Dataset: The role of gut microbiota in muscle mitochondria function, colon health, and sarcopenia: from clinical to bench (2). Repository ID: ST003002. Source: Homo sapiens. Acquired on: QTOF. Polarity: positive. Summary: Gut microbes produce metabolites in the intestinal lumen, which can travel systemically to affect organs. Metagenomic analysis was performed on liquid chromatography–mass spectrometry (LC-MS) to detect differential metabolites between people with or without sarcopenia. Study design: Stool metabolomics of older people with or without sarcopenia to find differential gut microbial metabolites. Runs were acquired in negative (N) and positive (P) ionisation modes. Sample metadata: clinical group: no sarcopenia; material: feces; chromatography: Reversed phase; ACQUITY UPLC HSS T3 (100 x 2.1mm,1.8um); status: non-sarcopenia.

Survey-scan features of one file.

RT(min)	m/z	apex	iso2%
8.77	263.236	6.8e2	-
8.78	344.280	5.7e2	-
8.78	496.339	5.3e2	-
8.79	314.271	7.6e2	-
8.79	411.359	3.5e2	-
8.79	229.141	2.6e2	-
8.81	526.430	2.8e2	-
8.82	104.993	8.4e2	-
8.82	431.239	6.4e2	-
8.82	228.129	4.9e2	-
8.82	449.229	4.0e2	-
8.82	329.269	3.4e2	-
8.82	303.269	1.0e3	-
8.82	327.252	3.8e2	-
8.85	571.280	8.5e2	-
8.86	158.964	3.3e2	-
8.86	411.273	2.9e2	-
8.87	445.294	4.2e2	-
8.87	467.228	4.1e2	-
8.88	501.354	6.3e2	-
8.88	335.219	3.6e2	-
8.88	388.201	3.5e2	-
8.89	443.351	4.7e2	-
8.90	303.232	4.2e2	-
8.91	425.341	4.1e2	-
8.91	163.133	5.2e2	-
8.91	296.260	3.0e2	-
8.92	515.334	5.5e2	-
8.92	457.330	2.9e2	-
8.92	158.964	2.8e2	-
8.93	346.258	4.3e2	-
8.95	351.214	4.4e2	-
8.96	295.263	7.2e2	-
8.96	315.232	8.5e2	-
8.97	480.308	6.7e2	-
8.97	502.289	3.4e2	-
8.98	311.258	9.9e2	-
8.98	329.268	5.5e2	-
8.98	320.228	2.8e2	-
9.00	499.375	4.6e2	-
9.00	130.159	4.1e2	-
9.01	300.289	1.2e3	-
9.01	597.295	6.9e2	-
9.01	229.141	3.1e2	-
9.01	367.284	8.2e2	-
9.01	389.266	5.1e2	-
9.04	581.274	7.0e2	-
9.04	482.261	3.4e2	-
9.05	319.263	9.9e2	-
9.05	263.237	6.1e2	-
9.05	95.086	4.0e2	-
9.06	283.242	1.3e3	-
9.06	427.358	9.5e2	-
9.06	280.263	8.9e2	-
9.06	81.070	6.1e2	-
9.06	597.376	5.6e2	-
9.06	343.263	5.4e2	-
9.06	415.303	3.1e2	-
9.06	236.201	9.2e2	-
9.06	452.321	7.1e2	-
9.06	468.308	4.4e2	-
9.07	293.210	3.6e2	-
9.08	397.293	3.4e2	-
9.09	618.426	7.3e2	-
9.09	364.188	6.2e2	-
9.09	457.278	5.1e2	-
9.09	482.404	2.5e2	-
9.10	480.306	4.4e2	-
9.11	207.159	3.2e2	-
9.12	486.190	9.3e2	-
9.12	315.231	7.2e2	-
9.13	553.278	6.7e2	-
9.13	552.273	6.3e2	-
9.14	280.235	3.7e2	-
9.15	428.300	1.0e3	-
9.15	277.216	1.0e3	-
9.16	499.375	2.9e2	-
9.17	435.269	5.9e2	-
9.19	471.270	3.6e2	-
9.20	416.248	3.2e2	-
9.21	158.964	3.7e2	-
9.21	375.253	2.7e2	-
9.21	358.367	9.7e2	-
9.21	89.060	2.9e2	-
9.24	343.222	8.3e2	-
9.25	293.211	3.5e2	-
9.25	333.203	3.3e2	-
9.25	337.204	3.2e2	-
9.26	443.352	1.1e3	-
9.26	321.239	4.7e2	-
9.26	501.354	1.2e3	-
9.26	425.341	6.1e2	-
9.26	461.361	4.2e2	-
9.27	329.268	7.8e2	-
9.27	397.292	7.5e2	-
9.27	293.247	3.9e2	-
9.27	303.268	3.9e2	-
9.27	503.333	3.3e2	-
9.27	301.253	2.5e2	-
9.28	81.070	3.5e2	-
9.30	80.948	4.1e2	-
9.30	367.224	3.9e2	-
9.31	344.280	9.1e2	-
9.31	309.242	5.0e2	-
9.31	229.141	3.3e2	-
9.31	573.295	1.3e3	-
9.31	486.295	7.7e2	-
9.31	377.268	5.4e2	-
9.32	387.216	5.6e2	-
9.32	433.235	4.8e2	-
9.33	409.198	5.7e2	-
9.34	453.322	4.6e2	-
9.36	510.355	1.0e3	-
9.36	263.237	8.6e2	-
9.36	532.336	3.1e2	-
9.36	422.294	2.8e2	-
9.36	313.274	1.1e3	-
9.36	314.273	3.7e2	-
9.37	95.086	3.2e2	-
9.39	457.331	2.8e2	-
9.40	497.323	6.0e2	-
9.40	443.351	2.8e2	-
9.41	618.427	5.6e2	-
9.41	445.331	5.5e2	-
9.42	687.435	9.5e2	-
9.42	623.310	3.1e2	-
9.43	377.268	5.9e2	-
9.43	135.045	3.4e2	-
9.44	335.257	4.7e2	-
9.45	597.294	7.6e2	-
9.45	375.251	7.4e2	-
9.45	107.967	7.0e2	-
9.45	325.182	4.5e2	-
9.46	344.280	7.1e2	-
9.46	529.889	5.1e2	-
9.47	223.170	6.5e2	-
9.49	425.342	2.4e2	-
9.50	335.218	3.2e2	-
9.50	485.323	7.1e2	-
9.50	501.354	4.8e2	-
9.50	443.350	4.2e2	-
9.52	313.273	5.9e2	-
9.52	341.206	5.8e2	-
9.52	396.282	3.9e2	-
9.53	331.284	3.5e2	-
9.53	348.311	3.4e2	-
9.53	298.246	2.8e2	-
9.55	314.270	3.1e2	-
9.55	281.247	9.4e2	-
9.56	301.141	8.0e2	-
9.56	279.159	4.3e2	-
9.58	386.290	1.1e3	-
9.58	309.242	6.6e2	-
9.58	303.268	5.6e2	-
9.58	611.285	5.0e2	-
9.58	463.303	3.9e2	-
9.59	149.023	9.0e2	-
9.59	250.217	8.6e2	-
9.60	619.277	8.7e2	-
9.62	311.258	7.8e2	-
9.62	411.362	5.9e2	-
9.62	422.323	5.9e2	-
9.63	358.259	8.6e2	-
9.63	499.375	6.8e2	-
9.63	369.263	4.4e2	-
9.63	400.342	4.3e2	-
9.63	130.159	4.1e2	-
9.63	81.070	3.0e2	-
9.65	341.206	8.1e2	-
9.65	381.299	4.4e2	-
9.66	252.232	7.2e2	-
9.66	101.950	2.8e2	-
9.68	207.158	3.3e2	-
9.69	229.140	3.1e2	-
9.70	345.237	9.8e2	-
9.71	437.287	8.1e2	-
9.71	393.260	4.6e2	-
9.71	81.070	3.8e2	-
9.71	95.086	3.5e2	-
9.72	263.236	5.3e2	-
9.72	517.348	3.5e2	-
9.73	265.253	4.2e2	-
9.73	284.267	3.5e2	-
9.73	547.357	2.4e2	-
9.74	501.318	4.4e2	-
9.74	529.349	4.3e2	-
9.75	359.294	1.0e3	-
9.75	531.365	1.0e3	-
9.75	327.253	7.3e2	-
9.75	505.349	6.7e2	-
9.75	483.343	6.1e2	-
9.75	364.282	5.5e2	-
9.75	344.280	5.1e2	-
9.75	897.488	4.7e2	-
9.75	549.376	3.5e2	-
9.75	701.400	3.1e2	-
9.75	295.226	4.9e2	-
9.75	557.380	3.5e2	-
9.76	503.334	8.6e2	-
9.76	349.235	5.4e2	-
